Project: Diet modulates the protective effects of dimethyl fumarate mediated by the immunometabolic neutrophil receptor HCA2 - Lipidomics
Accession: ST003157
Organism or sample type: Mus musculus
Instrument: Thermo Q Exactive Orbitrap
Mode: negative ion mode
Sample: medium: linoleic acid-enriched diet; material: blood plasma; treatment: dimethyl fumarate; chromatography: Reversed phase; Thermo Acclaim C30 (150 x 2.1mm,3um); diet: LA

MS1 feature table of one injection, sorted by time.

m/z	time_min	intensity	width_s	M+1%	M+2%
920.821	20.93	4.5e4	16	81	-
1456.024	20.93	4.3e4	27	83	-
351.135	20.93	4.2e4	57	-	-
969.870	20.93	3.9e4	22	63	-
1083.905	20.98	5.8e4	22	78	22
950.877	20.98	5.1e4	22	57	-
621.620	20.98	5.0e4	52	-	-
894.799	20.98	4.9e4	13	57	-
1006.879	20.98	4.1e4	22	68	-
918.850	21.02	1.0e5	13	65	23
944.865	21.02	1.0e5	16	68	-
994.881	21.02	3.9e4	19	69	-
903.766	21.06	1.9e5	8	63	21
590.596	21.06	4.1e4	8	-	-
1123.936	21.11	7.4e5	24	73	29
1191.923	21.11	1.4e5	19	66	25
958.881	21.15	3.4e5	16	65	-
1418.100	21.15	2.0e5	16	99	50
1097.920	21.15	1.9e5	27	65	25
1259.906	21.15	5.7e4	44	71	-
1486.087	21.15	4.6e4	11	98	47
932.865	21.20	3.1e5	16	66	23
1303.113	21.20	6.3e4	13	-	-
717.583	21.25	7.6e4	8	50	-
946.881	21.33	7.7e4	16	73	-
649.651	21.33	4.5e4	60	53	-
931.798	21.37	4.9e4	16	48	-
429.150	21.37	4.5e4	11	-	-
297.153	21.37	4.0e4	185	-	-
1486.163	21.42	4.2e5	14	101	57
960.894	21.42	1.4e5	27	66	26
1111.936	21.42	7.5e4	21	62	21
617.624	21.42	7.5e4	11	-	-
1554.150	21.42	7.0e4	11	103	59
1126.955	21.69	7.4e4	22	36	12
1053.886	21.69	6.9e4	13	81	30
677.682	21.69	4.8e4	59	43	15
588.899	21.74	5.9e5	11	10	4
656.886	21.74	3.3e5	8	12	-
1554.227	21.74	3.3e5	14	106	66
602.914	21.74	2.5e5	11	12	5
724.874	21.74	2.1e5	8	-	-
325.185	21.74	1.8e5	340	-	-
670.902	21.74	1.6e5	11	13	-
578.870	21.74	1.4e5	11	-	-
510.882	21.74	1.2e5	11	-	-
646.858	21.74	1.0e5	11	-	-
315.041	21.74	9.3e4	19	-	-
378.154	21.74	8.2e4	11	-	-
714.845	21.74	8.0e4	8	-	-
860.850	21.74	7.2e4	11	-	-
497.139	21.74	6.9e4	11	28	-
806.877	21.74	6.7e4	11	-	-
565.126	21.74	6.6e4	11	21	-
429.151	21.74	6.3e4	11	18	-
1622.215	21.74	5.9e4	11	113	71
782.833	21.74	5.4e4	14	-	-
592.885	21.74	5.3e4	11	-	-
580.867	21.74	4.8e4	8	-	-
633.114	21.74	4.7e4	11	-	-
928.837	21.74	4.7e4	11	-	-
874.866	21.74	4.5e4	11	-	-
660.873	21.74	4.5e4	8	-	-
616.930	21.74	4.4e4	14	-	-
379.157	21.74	4.0e4	11	-	-
1465.969	21.78	1.6e5	11	31	6
1565.962	21.78	1.5e5	11	34	-
792.862	21.78	1.3e5	8	-	-
1665.957	21.78	1.2e5	11	38	-
1365.975	21.78	1.2e5	11	34	-
738.890	21.78	1.2e5	8	-	-
1765.948	21.78	8.0e4	11	42	-
352.854	21.78	7.2e4	11	-	-
1265.981	21.78	6.6e4	80	29	-
366.869	21.78	5.4e4	11	-	-
438.098	21.78	4.8e4	11	-	-
1865.943	21.78	4.7e4	14	32	-
571.849	21.78	4.4e4	17	-	-
428.070	21.78	4.0e4	11	-	-
1622.292	22.01	4.6e4	14	124	63
673.688	22.06	1.1e5	9	-	-
578.870	22.10	3.1e5	226	12	34
510.883	22.10	2.2e5	173	9	33
605.890	22.10	1.4e5	288	15	-
592.886	22.10	1.3e5	177	-	-
565.127	22.10	8.9e4	230	-	-
497.139	22.10	8.2e4	285	-	-
633.115	22.10	7.9e4	276	-	-
630.888	22.10	7.4e4	138	-	-
429.152	22.10	6.5e4	198	24	-
378.154	22.10	6.0e4	34	-	-
712.892	22.10	5.4e4	33	-	-
562.900	22.10	5.2e4	40	-	-
594.884	22.10	4.3e4	82	-	-
496.951	22.10	3.9e4	43	-	-
918.809	22.16	1.7e5	225	-	-
728.862	22.16	1.4e5	179	-	-
537.902	22.16	1.1e5	195	-	-
1013.816	22.16	4.6e4	389	-	-
1000.812	22.21	1.0e5	174	-	-
920.806	22.21	6.4e4	148	-	-
840.794	22.21	5.4e4	31	-	-
988.792	22.21	4.8e4	144	-	-
595.861	22.21	4.3e4	60	-	-
908.783	22.21	4.3e4	37	-	-
976.769	22.21	4.0e4	46	-	-
772.807	22.26	5.6e4	39	-	-
891.859	22.26	4.6e4	68	-	-
816.555	22.26	4.1e4	25	-	-
1011.847	22.26	4.0e4	31	-	-
673.878	22.30	1.2e5	252	25	-
741.865	22.30	1.1e5	225	34	-
793.868	22.30	9.2e4	174	54	-
698.875	22.30	8.8e4	99	20	-
701.103	22.30	8.1e4	255	27	-
769.090	22.30	7.4e4	279	-	-
877.841	22.30	7.4e4	48	58	-
1068.798	22.30	7.3e4	236	-	-
524.898	22.30	6.9e4	198	-	-
861.857	22.30	6.7e4	257	-	-
704.819	22.30	6.2e4	47	-	-
564.938	22.30	5.4e4	133	-	-
442.895	22.30	5.3e4	46	-	-
687.893	22.30	5.2e4	158	-	-
780.879	22.30	5.1e4	80	-	-
700.914	22.30	4.7e4	185	38	-
943.859	22.30	4.7e4	36	51	-
836.890	22.30	4.6e4	42	-	-
850.904	22.30	4.5e4	207	-	-
678.395	22.30	4.3e4	19	-	-
904.879	22.30	4.1e4	30	53	-
638.828	22.30	4.1e4	29	-	-
646.859	22.35	3.2e5	177	12	34
714.846	22.35	3.2e5	177	14	35
782.834	22.35	2.9e5	174	13	35
850.822	22.35	2.3e5	150	16	33
796.850	22.35	1.6e5	161	13	27
864.838	22.35	1.4e5	150	15	31
986.796	22.35	1.3e5	176	28	-
660.874	22.35	1.3e5	177	-	-
932.825	22.35	1.3e5	169	-	-
1054.784	22.35	1.1e5	68	20	-
809.853	22.35	9.1e4	222	50	-
837.078	22.35	8.3e4	229	36	-
766.862	22.35	8.3e4	88	41	-
636.831	22.35	7.4e4	39	-	-
905.066	22.35	7.2e4	240	33	-
834.850	22.35	6.9e4	80	37	-
632.926	22.35	6.8e4	138	-	-
1122.770	22.35	6.8e4	35	-	-
902.839	22.35	6.7e4	48	43	-
929.844	22.35	6.6e4	36	-	-
973.054	22.35	6.2e4	189	-	-
875.871	22.35	5.9e4	27	38	-
619.905	22.35	5.8e4	159	-	-
568.841	22.35	5.7e4	29	-	-
768.902	22.35	5.7e4	98	30	-
730.860	22.35	5.6e4	28	-	-
807.884	22.35	5.5e4	238	60	-
690.883	22.35	5.4e4	176	-	-
726.878	22.35	5.3e4	180	-	-
1081.804	22.35	4.9e4	92	-	-
782.915	22.35	4.7e4	243	-	-
970.827	22.35	4.7e4	42	-	-
755.881	22.35	4.6e4	277	-	-
823.870	22.35	4.5e4	205	-	-
848.867	22.35	4.5e4	126	-	-
662.872	22.35	4.4e4	84	-	-
1190.757	22.35	4.4e4	86	36	-
1041.042	22.35	4.4e4	65	-	-
918.891	22.35	4.3e4	77	-	-
706.817	22.35	4.2e4	34	-	-
714.929	22.35	4.1e4	211	-	-
1002.813	22.35	4.1e4	37	-	-
892.811	22.35	4.1e4	33	-	-
760.864	22.35	4.0e4	47	-	-
701.721	22.40	8.4e4	9	42	-
945.828	22.40	6.8e4	137	62	-
1136.787	22.40	6.1e4	160	-	-
997.832	22.40	5.0e4	47	-	-
1014.828	22.40	4.6e4	60	-	-
908.863	22.40	4.4e4	40	-	-
916.856	22.40	4.4e4	37	-	-
959.848	22.40	4.2e4	63	-	-
844.587	22.40	4.0e4	24	-	-
729.753	22.73	6.1e4	7	50	-
459.328	22.78	6.5e4	231	-	-
648.367	23.39	7.5e4	11	-	-
668.367	23.67	4.1e4	24	-	-
1204.774	23.83	4.4e4	238	-	-
826.857	23.98	5.6e4	43	-	-
1027.835	23.98	3.9e4	246	-	-
894.845	24.01	5.9e4	20	-	-
765.877	24.01	4.8e4	229	-	-
739.896	24.29	6.1e4	238	-	-
962.835	24.29	4.4e4	56	-	-
1272.762	24.39	4.2e4	141	-	-
758.870	24.52	5.4e4	276	-	-
862.849	24.52	4.2e4	204	-	-
1137.929	24.54	4.3e4	131	-	-
772.885	24.59	4.0e4	142	-	-
935.846	24.64	4.5e4	36	-	-
1765.950	24.67	5.4e5	11	-	-
1665.958	24.67	4.6e5	10	-	-
1565.965	24.67	4.1e5	6	-	-
1465.971	24.67	2.4e5	6	-	-
1365.976	24.67	9.6e4	6	-	-
1154.930	24.74	4.0e4	262	-	-
1221.018	24.97	4.6e4	132	-	-
1192.989	25.04	5.0e4	160	-	-
1222.021	25.04	4.7e4	93	-	-
930.835	25.04	4.4e4	135	-	-
1165.958	25.07	4.6e4	128	47	-
719.861	25.07	4.1e4	107	-	-
1056.779	25.09	4.2e4	200	-	-
1193.992	25.18	4.7e4	160	-	-
1249.050	25.34	4.4e4	144	-	-
1065.817	25.55	4.5e4	166	-	-
1126.897	25.89	4.2e4	126	-	-
1136.926	26.03	5.4e4	133	-	-
816.554	26.22	7.6e4	32	42	37
1565.964	26.22	7.5e4	10	-	-
694.400	26.22	7.5e4	82	46	69
668.366	26.22	7.4e4	69	35	-
1665.964	26.22	6.6e4	5	-	-
640.335	26.22	3.9e4	38	-	-
566.901	26.27	4.4e4	21	-	-
634.889	26.29	4.3e4	20	-	-
1164.959	26.94	5.1e4	258	-	-
1565.964	27.11	5.2e4	11	-	-
1665.954	27.11	4.5e4	12	-	-
1165.960	27.46	3.9e4	34	-	-
901.852	28.05	3.9e4	102	-	-
702.877	28.32	4.1e4	48	-	-
1066.808	28.41	3.9e4	84	-	-
935.844	28.66	4.0e4	24	-	-
686.426	29.61	2.6e5	526	-	-
714.458	29.61	2.0e5	526	-	-
648.366	29.61	1.5e5	120	-	-
760.491	29.61	9.8e4	592	-	-
743.492	29.61	7.8e4	187	26	-
706.426	29.61	7.7e4	414	-	-
733.463	29.61	7.0e4	85	-	-
672.446	29.61	5.0e4	93	-	-
722.431	29.61	4.7e4	7	-	-
1201.787	29.61	4.0e4	64	-	-
566.901	29.68	4.1e4	77	-	-
702.877	29.70	4.4e4	13	-	-
1565.964	30.02	1.0e5	7	-	-
1465.972	30.02	6.5e4	15	-	-
770.520	30.76	1.1e5	498	-	-
761.494	30.76	5.1e4	85	-	-
1472.736	30.85	4.0e4	28	-	-
677.400	31.50	1.2e5	494	-	-
678.395	31.50	9.9e4	238	-	-
666.368	31.50	7.5e4	369	-	-
428.070	31.50	6.6e4	371	-	-
700.442	31.50	6.1e4	132	-	-
701.481	31.50	4.8e4	75	-	-
854.615	31.50	4.3e4	238	-	-
750.462	31.50	4.1e4	38	-	-
847.815	31.77	5.6e4	519	-	-
1065.812	31.77	4.8e4	185	-	-
910.772	31.79	3.9e4	504	-	-
799.554	32.13	4.2e4	154	-	-
715.460	32.42	8.5e4	507	-	-
658.395	32.47	1.4e5	538	-	-
742.489	32.47	1.3e5	503	-	-
650.363	32.47	5.7e4	394	42	-
707.823	32.47	4.1e4	15	-	-
676.397	32.49	2.4e5	526	-	-
732.460	32.49	1.3e5	537	-	-
687.429	32.49	1.0e5	524	-	-
788.522	32.49	7.2e4	419	58	-
649.369	32.51	6.5e4	357	-	-
718.481	33.67	4.0e4	254	-	-
679.397	33.69	5.1e4	37	-	-
734.458	34.02	5.7e4	187	-	-
771.523	34.02	5.3e4	206	-	-
844.585	34.12	4.4e4	249	-	-
643.852	34.62	8.2e4	485	-	-
537.769	34.62	4.3e4	36	-	-
670.731	34.69	4.7e4	20	-	-
556.817	34.69	3.9e4	310	-	-
704.429	34.71	1.8e5	548	-	-
798.551	34.71	6.8e4	539	-	-
728.509	34.71	6.0e4	343	58	-
690.449	34.71	6.0e4	330	-	-
826.583	34.71	5.6e4	287	-	-
657.867	34.71	5.6e4	327	-	-
638.337	34.71	4.8e4	137	35	-
756.541	34.71	4.5e4	198	-	-
570.834	34.71	4.0e4	20	-	-
1665.960	34.71	3.9e4	11	-	-
438.099	35.11	8.9e4	581	-	-
701.445	35.13	4.1e4	18	-	-
705.431	35.40	8.9e4	458	-	-
638.822	35.56	5.3e4	319	-	-
728.473	35.56	4.4e4	148	-	-
420.841	35.58	1.0e5	302	-	-
585.866	35.58	1.0e5	15	-	-
434.857	35.58	8.3e4	203	-	-
514.800	35.58	6.7e4	156	-	-
366.906	35.58	5.8e4	201	30	-
774.797	36.12	4.5e4	263	-	-
659.398	36.19	6.1e4	38	-	-
624.804	36.19	5.3e4	411	-	-
700.478	36.21	7.7e4	374	-	-
500.785	36.63	8.0e4	121	-	-
352.854	36.66	1.6e5	252	-	-
571.850	36.66	1.4e5	43	-	-
557.834	36.66	1.1e5	10	-	-
366.869	36.66	1.1e5	233	-	-
483.798	36.66	6.3e4	33	-	-
488.829	36.66	5.2e4	44	-	-
567.856	36.66	4.9e4	38	-	-
553.840	36.66	4.2e4	107	-	-
793.840	36.66	4.1e4	78	-	-
575.864	36.68	4.4e4	47	-	-
503.882	36.68	4.2e4	7	-	-
1024.857	36.70	1.0e5	11	-	-
1296.804	36.70	5.8e4	11	-	-
1160.830	36.70	5.7e4	10	-	-
1092.842	36.70	5.6e4	23	-	-
1272.760	36.70	4.5e4	15	-	-
928.836	36.76	9.8e5	9	18	-
996.823	36.76	8.2e5	9	-	-
738.889	36.76	7.6e5	10	14	-
602.914	36.76	7.6e5	10	11	-
670.901	36.76	7.4e5	10	13	-
806.876	36.76	6.8e5	10	16	-
874.864	36.76	6.3e5	9	15	-
1132.797	36.76	6.0e5	9	20	9
1064.811	36.76	6.0e5	9	16	12
534.926	36.76	5.6e5	10	7	-
1010.839	36.76	5.0e5	9	12	-
942.851	36.76	4.8e5	10	22	-
452.923	36.76	4.8e5	10	13	-
1200.785	36.76	4.5e5	9	17	-
1268.771	36.76	3.4e5	9	21	-
1078.827	36.76	3.3e5	10	17	-
1146.814	36.76	3.0e5	9	27	-
1003.831	36.76	2.7e5	10	-	-
1214.801	36.76	2.7e5	9	25	-
1282.787	36.76	2.6e5	9	32	-
962.829	36.76	2.5e5	9	20	-
1037.825	36.76	2.4e5	9	-	-
969.838	36.76	2.3e5	11	-	-
901.850	36.76	2.3e5	9	-	-
758.866	36.76	2.3e5	9	-	-
1105.813	36.76	2.2e5	9	43	-
826.854	36.76	2.2e5	9	-	-
935.844	36.76	2.2e5	9	-	-
833.862	36.76	2.1e5	9	-	-
894.842	36.76	2.1e5	9	-	-
1336.759	36.76	2.1e5	9	45	-
1350.776	36.76	2.0e5	9	-	-
1030.816	36.76	2.0e5	9	-	-
1418.763	36.76	1.9e5	9	30	-
1404.749	36.76	1.9e5	10	44	-
466.938	36.76	1.9e5	9	-	-
765.875	36.76	1.9e5	10	-	-
799.868	36.76	1.7e5	9	-	-
384.935	36.76	1.7e5	10	-	-
316.948	36.76	1.7e5	14	-	-
690.879	36.76	1.6e5	9	-	-
1486.750	36.76	1.6e5	13	-	-
1098.804	36.76	1.5e5	10	-	-
731.881	36.76	1.4e5	10	-	-
867.855	36.76	1.4e5	9	-	-
976.846	36.76	1.4e5	11	-	-
1044.832	36.76	1.4e5	7	-	-
684.917	36.76	1.4e5	10	-	-
616.929	36.76	1.3e5	10	-	-
697.887	36.76	1.3e5	11	-	-
752.905	36.76	1.3e5	30	-	-
820.893	36.76	1.3e5	10	-	-
1241.783	36.76	1.2e5	7	-	-
956.868	36.76	1.1e5	10	-	-
888.881	36.76	1.1e5	11	-	-
1112.826	36.76	1.1e5	9	-	-
1472.736	36.76	1.1e5	11	-	-
908.858	36.76	1.0e5	11	-	-
1302.768	36.76	9.8e4	9	-	-
1554.740	36.76	9.7e4	11	-	-
1180.809	36.76	9.4e4	9	-	-
1540.720	36.76	8.4e4	10	-	-
970.825	36.76	7.9e4	17	-	-
532.019	36.76	7.6e4	9	-	-
458.001	36.76	7.6e4	10	-	-
772.882	36.76	7.6e4	10	-	-
736.829	36.76	7.6e4	13	-	-
1174.792	36.76	7.4e4	13	-	-
800.370	36.76	7.3e4	14	-	-
1608.711	36.76	7.3e4	7	-	-
840.871	36.76	7.2e4	9	-	-
963.328	36.76	6.7e4	7	75	-
548.942	36.76	6.6e4	35	-	-
1316.783	36.76	6.3e4	10	-	-
1622.719	36.76	5.9e4	7	-	-
